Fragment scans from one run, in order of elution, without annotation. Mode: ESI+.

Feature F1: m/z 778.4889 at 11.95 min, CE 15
* '778.496': 100
* '630.387': 67
* '622.051': 47
* '738.073': 45
* '584.104': 43
* '747.641': 37
* '756.120': 37
* '658.371': 35
* '582.604': 34
* '761.478': 34
* '774.667': 34
* '767.273': 34
* '767.727': 34
* '763.898': 33
* '184.073': 32
* '749.942': 29
* '519.318': 28
* '490.294': 28
* '721.473': 28
* '759.891': 28
* '535.714': 27
* '749.805': 27
* '698.865': 26
* '688.674': 25
* '732.044': 25
* '772.742': 25
* '767.616': 24
* '776.693': 24

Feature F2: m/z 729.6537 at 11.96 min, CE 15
* '729.644': 100
* '521.643': 95
* '717.859': 88
* '659.627': 83
* '646.070': 72
* '666.417': 55
* '622.367': 50
* '581.112': 49
* '717.585': 49
* '555.588': 49
* '727.345': 49
* '534.316': 48
* '709.453': 48
* '707.937': 47
* '577.355': 45
* '721.213': 45
* '666.403': 44
* '501.304': 43
* '133.086': 41
* '595.868': 41
* '708.941': 40
* '536.343': 40
* '689.437': 40
* '690.023': 39
* '724.189': 39
* '679.448': 38
* '605.384': 34
* '516.550': 34

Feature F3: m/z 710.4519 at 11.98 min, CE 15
* '533.828': 100
* '237.158': 95
* '679.920': 74
* '706.941': 70
* '379.225': 67
* '674.021': 61
* '699.114': 56
* '686.640': 54
* '698.301': 52
* '393.252': 51
* '700.661': 50
* '619.876': 47
* '539.128': 45
* '688.553': 45
* '691.653': 45
* '618.625': 44
* '681.433': 44
* '701.225': 43
* '653.618': 43
* '403.248': 42
* '548.542': 42
* '410.501': 41
* '582.360': 39
* '618.143': 39
* '550.667': 36
* '540.339': 36
* '567.026': 35
* '708.778': 35

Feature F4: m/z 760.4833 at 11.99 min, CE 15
* '752.573': 100
* '743.308': 77
* '343.206': 75
* '626.122': 69
* '647.997': 65
* '758.880': 63
* '747.852': 62
* '501.545': 61
* '550.011': 53
* '416.222': 52
* '684.740': 52
* '748.003': 52
* '617.046': 51
* '686.731': 50
* '324.111': 49
* '503.319': 45
* '729.118': 45
* '501.068': 44
* '661.740': 44
* '704.397': 44
* '747.663': 44
* '710.787': 43
* '749.746': 43
* '644.205': 42
* '717.260': 41
* '760.484': 41
* '605.094': 41
* '409.745': 40

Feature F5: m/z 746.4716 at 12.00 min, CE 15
* '738.865': 100
* '746.462': 81
* '623.668': 69
* '716.461': 51
* '456.265': 49
* '634.387': 46
* '737.296': 46
* '651.264': 44
* '455.282': 43
* '707.400': 42
* '744.463': 42
* '418.095': 40
* '720.918': 38
* '744.488': 38
* '731.687': 36
* '699.268': 35
* '720.461': 35
* '716.451': 32
* '740.457': 32
* '661.409': 31
* '445.271': 31
* '675.811': 30
* '573.511': 29
* '644.911': 29
* '744.673': 29
* '89.058': 29
* '494.056': 28
* '527.481': 28

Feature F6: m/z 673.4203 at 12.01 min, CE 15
* '673.426': 100
* '616.887': 89
* '560.776': 77
* '455.948': 70
* '553.999': 69
* '606.377': 63
* '437.760': 62
* '586.860': 56
* '665.921': 56
* '656.216': 56
* '588.023': 52
* '650.413': 50
* '559.864': 49
* '620.730': 46
* '551.348': 46
* '630.086': 44
* '414.850': 42
* '442.727': 40
* '661.823': 40
* '505.301': 39
* '661.619': 38
* '641.417': 37
* '57.071': 36
* '559.014': 36
* '435.938': 35
* '606.568': 34
* '420.879': 32
* '430.774': 32

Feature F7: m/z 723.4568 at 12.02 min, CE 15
* '723.458': 100
* '715.181': 30
* '605.207': 30
* '310.791': 26
* '539.738': 26
* '717.703': 24
* '272.763': 23
* '715.088': 21
* '684.433': 20
* '335.710': 20
* '666.394': 20
* '696.848': 20
* '520.818': 19
* '536.665': 18
* '689.948': 18
* '668.989': 18
* '133.085': 18
* '537.871': 18
* '466.471': 17
* '573.351': 17
* '490.968': 17
* '537.834': 17
* '717.937': 17
* '703.918': 16
* '606.128': 15
* '378.750': 15
* '669.761': 15
* '508.563': 14

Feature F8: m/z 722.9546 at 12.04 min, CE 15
* '555.852': 100
* '713.591': 91
* '711.455': 85
* '712.441': 78
* '515.259': 75
* '601.374': 74
* '691.767': 74
* '680.902': 70
* '721.110': 64
* '713.722': 64
* '610.975': 63
* '712.250': 59
* '712.504': 59
* '695.121': 58
* '687.849': 56
* '699.030': 56
* '441.933': 54
* '708.634': 53
* '259.155': 53
* '417.912': 53
* '570.608': 51
* '694.933': 51
* '714.924': 50
* '719.109': 50
* '229.801': 49
* '646.404': 47
* '357.210': 46
* '633.139': 46

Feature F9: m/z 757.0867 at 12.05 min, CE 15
* '184.072': 100
* '738.024': 56
* '747.969': 32
* '590.222': 27
* '52.988': 22
* '598.024': 21
* '647.314': 21
* '457.673': 21
* '755.305': 19
* '682.217': 18
* '748.627': 18
* '654.586': 17
* '571.870': 17
* '734.019': 17
* '745.464': 17
* '479.540': 16
* '607.711': 16
* '664.415': 16
* '726.901': 16
* '750.034': 15
* '755.465': 15
* '484.298': 14
* '514.332': 14
* '482.307': 14
* '659.521': 14
* '476.274': 13
* '503.810': 13
* '590.870': 13

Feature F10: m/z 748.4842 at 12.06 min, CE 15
* '739.199': 100
* '738.270': 71
* '734.241': 66
* '740.279': 62
* '737.284': 59
* '736.970': 57
* '730.541': 56
* '625.630': 54
* '699.751': 54
* '560.586': 50
* '579.022': 50
* '740.300': 50
* '744.980': 46
* '372.410': 44
* '577.348': 41
* '504.821': 40
* '573.227': 40
* '624.389': 40
* '634.996': 40
* '738.680': 39
* '706.058': 39
* '738.576': 39
* '415.266': 38
* '601.959': 38
* '733.050': 37
* '726.347': 37
* '608.035': 34
* '591.863': 34

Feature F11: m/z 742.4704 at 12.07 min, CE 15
* '454.883': 100
* '729.891': 92
* '657.058': 85
* '738.455': 70
* '654.798': 66
* '731.855': 65
* '739.610': 65
* '733.793': 55
* '728.673': 54
* '626.394': 53
* '716.289': 53
* '688.756': 51
* '587.101': 50
* '658.917': 49
* '534.659': 47
* '665.938': 46
* '636.381': 45
* '484.953': 44
* '708.851': 44
* '725.372': 42
* '548.338': 42
* '89.058': 41
* '689.558': 40
* '739.529': 40
* '569.552': 40
* '666.076': 39
* '724.143': 39
* '349.221': 36

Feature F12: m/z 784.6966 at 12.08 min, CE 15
* '184.072': 100
* '770.696': 97
* '740.032': 80
* '771.001': 61
* '755.336': 56
* '764.975': 49
* '782.623': 49
* '646.897': 48
* '750.783': 47
* '761.608': 47
* '532.939': 46
* '692.379': 46
* '780.804': 44
* '752.464': 43
* '685.389': 40
* '772.879': 39
* '762.068': 38
* '718.085': 36
* '600.377': 35
* '551.562': 34
* '646.201': 33
* '684.826': 33
* '773.706': 32
* '689.920': 31
* '607.367': 30
* '753.636': 30
* '584.351': 28
* '702.781': 28

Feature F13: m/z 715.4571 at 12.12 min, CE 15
* '660.655': 100
* '695.827': 71
* '684.274': 61
* '544.653': 57
* '705.587': 54
* '669.654': 52
* '711.367': 51
* '517.484': 49
* '467.888': 47
* '693.432': 45
* '691.229': 45
* '713.608': 44
* '585.360': 43
* '548.358': 42
* '682.438': 38
* '490.500': 38
* '692.776': 37
* '620.884': 37
* '631.638': 36
* '607.368': 35
* '213.170': 35
* '575.498': 34
* '506.408': 34
* '692.564': 34
* '339.125': 33
* '679.727': 33
* '588.090': 33
* '661.923': 33

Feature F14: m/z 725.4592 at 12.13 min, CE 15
* '716.282': 100
* '718.434': 84
* '635.489': 64
* '635.739': 61
* '713.434': 61
* '716.104': 60
* '676.818': 58
* '697.608': 54
* '629.637': 53
* '716.629': 49
* '427.938': 48
* '519.321': 48
* '714.853': 46
* '717.152': 45
* '610.866': 44
* '693.976': 42
* '673.797': 41
* '725.458': 41
* '686.934': 41
* '699.250': 41
* '604.169': 40
* '697.710': 40
* '708.436': 40
* '377.190': 39
* '717.557': 39
* '715.879': 38
* '499.071': 38
* '440.270': 37

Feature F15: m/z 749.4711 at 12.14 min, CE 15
* '749.465': 100
* '749.477': 89
* '742.211': 24
* '724.771': 21
* '704.246': 21
* '695.095': 19
* '628.391': 19
* '708.188': 18
* '715.216': 18
* '659.899': 17
* '648.893': 16
* '740.456': 16
* '501.720': 16
* '540.845': 15
* '698.810': 15
* '480.950': 14
* '494.044': 14
* '697.609': 14
* '747.298': 14
* '587.503': 13
* '715.726': 13
* '737.967': 13
* '741.475': 13
* '737.874': 12
* '741.343': 12
* '696.426': 12
* '738.138': 12
* '738.615': 11

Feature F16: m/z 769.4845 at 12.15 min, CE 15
* '639.588': 100
* '731.450': 82
* '763.569': 75
* '673.914': 69
* '740.809': 63
* '769.474': 63
* '749.771': 57
* '762.583': 54
* '540.584': 53
* '583.956': 53
* '756.068': 53
* '532.558': 52
* '583.383': 52
* '733.599': 49
* '756.455': 47
* '666.085': 43
* '654.890': 42
* '721.066': 41
* '762.129': 41
* '742.116': 40
* '760.133': 39
* '554.913': 38
* '724.441': 38
* '148.104': 38
* '657.485': 38
* '422.261': 37
* '650.748': 36
* '582.120': 36

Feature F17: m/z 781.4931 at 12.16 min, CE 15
* '768.121': 100
* '760.647': 67
* '730.425': 64
* '770.299': 62
* '575.508': 58
* '772.759': 58
* '758.032': 55
* '698.759': 53
* '684.634': 49
* '753.140': 49
* '471.848': 48
* '704.229': 48
* '736.889': 45
* '597.487': 43
* '593.524': 42
* '617.639': 42
* '772.323': 40
* '729.795': 39
* '769.866': 39
* '398.751': 38
* '503.990': 38
* '613.736': 38
* '779.992': 38
* '423.267': 37
* '607.055': 37
* '761.093': 37
* '401.915': 37
* '741.289': 37

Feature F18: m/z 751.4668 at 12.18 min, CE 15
* '684.590': 100
* '671.552': 99
* '739.493': 99
* '726.293': 88
* '610.983': 85
* '751.469': 84
* '648.135': 80
* '573.355': 79
* '447.857': 78
* '460.523': 74
* '735.166': 71
* '533.975': 69
* '552.638': 67
* '725.629': 66
* '699.595': 66
* '727.740': 64
* '654.894': 60
* '718.442': 58
* '514.818': 57
* '704.323': 57
* '713.862': 57
* '519.417': 55
* '741.294': 55
* '730.611': 54
* '649.913': 52
* '723.451': 52
* '633.388': 50
* '725.848': 50

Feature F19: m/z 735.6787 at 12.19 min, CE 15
* '694.420': 100
* '723.254': 90
* '482.292': 67
* '695.907': 66
* '453.780': 65
* '547.360': 60
* '733.779': 60
* '701.995': 58
* '667.824': 57
* '307.192': 56
* '608.169': 54
* '731.022': 52
* '477.674': 51
* '626.391': 51
* '620.167': 48
* '621.375': 48
* '733.690': 43
* '461.952': 40
* '702.431': 40
* '724.686': 40
* '632.655': 38
* '576.863': 36
* '705.180': 36
* '706.579': 36
* '645.745': 36
* '730.883': 36
* '581.859': 35
* '651.652': 34

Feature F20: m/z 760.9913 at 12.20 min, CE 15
* '706.195': 100
* '729.055': 73
* '624.983': 72
* '751.014': 60
* '504.962': 59
* '600.715': 58
* '750.891': 57
* '737.955': 57
* '743.326': 53
* '724.066': 52
* '706.627': 51
* '760.983': 51
* '651.022': 50
* '695.417': 50
* '650.900': 49
* '748.447': 48
* '592.178': 46
* '756.408': 44
* '637.383': 44
* '750.721': 44
* '749.266': 43
* '657.423': 43
* '474.806': 42
* '582.688': 42
* '576.704': 40
* '359.283': 39
* '688.431': 39
* '726.283': 39

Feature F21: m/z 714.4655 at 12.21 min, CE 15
* '674.185': 100
* '709.883': 93
* '702.652': 90
* '525.820': 84
* '523.658': 83
* '674.791': 81
* '656.515': 77
* '579.366': 69
* '445.273': 67
* '691.674': 67
* '615.801': 66
* '709.493': 64
* '631.035': 59
* '608.863': 56
* '560.332': 55
* '438.272': 53
* '639.895': 53
* '654.192': 53
* '639.746': 51
* '691.984': 51
* '366.732': 47
* '606.457': 45
* '688.238': 45
* '63.018': 44
* '692.775': 43
* '453.277': 43
* '327.895': 42
* '563.166': 42

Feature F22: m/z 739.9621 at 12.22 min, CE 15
* '624.372': 100
* '636.408': 90
* '605.894': 84
* '728.455': 77
* '713.156': 77
* '715.111': 74
* '731.290': 68
* '715.424': 67
* '592.616': 66
* '493.988': 63
* '466.877': 62
* '512.915': 61
* '592.132': 60
* '450.754': 57
* '668.609': 54
* '731.332': 54
* '608.585': 53
* '595.194': 52
* '714.488': 50
* '715.715': 50
* '728.289': 49
* '636.390': 49
* '566.697': 47
* '653.073': 45
* '731.969': 43
* '701.482': 43
* '730.264': 42
* '77.928': 40

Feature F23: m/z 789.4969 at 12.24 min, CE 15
* '789.495': 100
* '541.454': 59
* '762.846': 40
* '773.821': 35
* '497.130': 33
* '679.225': 33
* '722.997': 33
* '760.682': 33
* '514.989': 31
* '739.879': 31
* '764.302': 28
* '766.038': 28
* '772.961': 27
* '772.129': 27
* '479.288': 26
* '722.787': 26
* '776.340': 25
* '778.873': 24
* '739.253': 24
* '440.010': 23
* '751.220': 23
* '765.599': 23
* '724.813': 23
* '779.995': 23
* '787.834': 22
* '640.588': 22
* '736.011': 21
* '777.234': 21

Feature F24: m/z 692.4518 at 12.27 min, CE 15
* '675.239': 100
* '557.542': 93
* '538.084': 84
* '432.263': 70
* '464.272': 70
* '631.414': 70
* '666.177': 65
* '680.234': 61
* '671.011': 56
* '495.705': 55
* '448.673': 54
* '673.417': 53
* '605.636': 52
* '90.063': 51
* '670.259': 47
* '457.314': 45
* '590.385': 41
* '637.619': 41
* '477.686': 39
* '564.478': 39
* '550.993': 38
* '648.409': 38
* '560.006': 36
* '592.683': 36
* '616.744': 36
* '660.571': 36
* '413.487': 34
* '516.318': 34

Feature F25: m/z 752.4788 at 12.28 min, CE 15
* '646.547': 100
* '534.319': 90
* '750.212': 89
* '570.594': 72
* '672.923': 68
* '524.328': 64
* '744.786': 64
* '630.014': 62
* '684.753': 61
* '449.952': 59
* '594.962': 57
* '613.128': 56
* '740.315': 54
* '752.476': 52
* '713.437': 45
* '690.170': 45
* '157.102': 44
* '741.328': 43
* '750.962': 42
* '747.957': 41
* '354.107': 40
* '598.349': 40
* '581.612': 39
* '750.259': 39
* '577.689': 37
* '715.449': 37
* '717.746': 36
* '315.160': 35

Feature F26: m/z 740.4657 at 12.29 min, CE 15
* '740.466': 100
* '409.245': 20
* '733.071': 18
* '722.253': 18
* '687.917': 18
* '701.754': 17
* '716.958': 17
* '736.928': 15
* '442.195': 15
* '684.419': 14
* '668.526': 14
* '731.673': 14
* '641.607': 14
* '667.400': 13
* '726.859': 13
* '566.344': 13
* '728.860': 13
* '705.120': 12
* '590.743': 11
* '730.944': 11
* '583.009': 10
* '705.227': 10
* '569.351': 10
* '610.022': 10
* '683.230': 10
* '658.907': 10
* '707.436': 10
* '712.454': 10

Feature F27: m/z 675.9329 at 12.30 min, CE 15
* '89.064': 100
* '643.233': 90
* '602.380': 89
* '638.790': 55
* '526.813': 42
* '649.417': 41
* '672.239': 41
* '579.358': 41
* '595.221': 37
* '474.791': 35
* '644.009': 34
* '665.400': 32
* '643.652': 32
* '441.256': 31
* '674.424': 30
* '390.719': 29
* '497.913': 29
* '640.731': 28
* '661.756': 28
* '533.329': 27
* '370.250': 27
* '468.276': 24
* '482.278': 24
* '508.254': 24
* '191.125': 23
* '386.248': 23
* '585.861': 23
* '326.778': 22

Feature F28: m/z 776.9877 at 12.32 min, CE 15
* '601.959': 100
* '739.458': 64
* '761.098': 60
* '753.973': 56
* '740.462': 51
* '747.170': 48
* '757.314': 45
* '765.063': 44
* '755.505': 43
* '733.032': 43
* '471.286': 41
* '768.978': 40
* '515.810': 40
* '775.151': 39
* '745.965': 35
* '750.305': 35
* '752.656': 33
* '545.887': 32
* '764.476': 31
* '764.820': 31
* '751.857': 31
* '752.250': 31
* '776.977': 31
* '89.061': 30
* '315.180': 30
* '762.473': 30
* '712.671': 29
* '753.459': 29

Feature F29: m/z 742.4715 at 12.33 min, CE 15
* '736.465': 100
* '731.858': 90
* '694.613': 80
* '676.932': 79
* '729.635': 76
* '686.079': 53
* '733.077': 53
* '706.037': 51
* '726.321': 50
* '732.710': 48
* '718.686': 46
* '740.801': 43
* '738.831': 41
* '740.688': 41
* '673.421': 40
* '532.335': 39
* '734.948': 37
* '655.141': 35
* '716.938': 35
* '734.758': 35
* '518.668': 34
* '442.092': 33
* '641.414': 33
* '633.185': 32
* '633.388': 31
* '740.250': 31
* '642.996': 30
* '714.656': 30

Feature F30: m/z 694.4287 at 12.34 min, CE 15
* '694.429': 100
* '684.448': 92
* '677.577': 57
* '677.513': 47
* '687.263': 42
* '682.228': 42
* '688.770': 42
* '683.574': 35
* '669.764': 35
* '583.366': 34
* '227.129': 33
* '553.985': 33
* '567.168': 32
* '494.961': 30
* '619.395': 29
* '392.239': 28
* '450.286': 28
* '634.234': 27
* '608.377': 27
* '679.092': 26
* '681.489': 26
* '686.553': 26
* '692.446': 25
* '341.230': 24
* '623.439': 24
* '668.183': 24
* '543.313': 23
* '587.870': 23

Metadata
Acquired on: Waters SYNAPT G2-S
